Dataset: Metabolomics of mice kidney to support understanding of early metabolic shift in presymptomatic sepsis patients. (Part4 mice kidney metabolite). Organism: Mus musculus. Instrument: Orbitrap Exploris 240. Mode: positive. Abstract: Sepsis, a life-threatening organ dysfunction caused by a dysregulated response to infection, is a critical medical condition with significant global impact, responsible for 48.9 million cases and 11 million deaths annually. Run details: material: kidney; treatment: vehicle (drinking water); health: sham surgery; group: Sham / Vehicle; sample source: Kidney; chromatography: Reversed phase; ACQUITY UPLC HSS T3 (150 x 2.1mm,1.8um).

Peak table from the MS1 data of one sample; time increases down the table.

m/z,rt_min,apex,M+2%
552.969,5.96,4.3e5,-
388.219,5.96,2.9e5,-
595.983,5.96,2.9e5,-
406.243,5.97,6.0e5,-
361.198,5.97,5.9e5,-
419.227,5.97,5.1e5,-
666.363,5.97,4.6e5,-
362.684,5.97,4.2e5,-
426.235,5.97,3.9e5,-
702.379,5.98,2.5e6,-
334.161,5.98,1.8e6,-
336.203,5.98,1.0e6,-
283.126,5.98,6.4e5,-
831.422,5.98,6.3e5,-
246.145,5.98,5.9e5,-
680.292,5.98,5.4e5,-
610.320,5.98,4.6e5,-
557.293,5.98,4.1e5,-
460.277,5.98,3.5e5,-
473.572,5.98,3.4e5,-
502.299,5.98,3.2e5,-
293.190,5.98,3.2e5,-
709.855,5.98,3.2e5,-
853.403,5.98,2.9e5,-
261.144,5.99,3.7e6,-
254.094,5.99,1.8e6,37
671.055,5.99,1.6e6,-
670.320,5.99,1.3e6,-
654.351,5.99,1.2e6,-
71.485,5.99,9.4e5,-
658.341,5.99,8.1e5,-
335.188,5.99,7.9e5,-
436.570,5.99,7.9e5,-
447.215,5.99,6.9e5,-
722.053,5.99,5.3e5,-
542.042,5.99,5.2e5,-
601.794,5.99,4.4e5,-
669.817,5.99,3.4e5,-
488.319,5.99,3.3e5,-
541.792,5.99,3.1e5,-
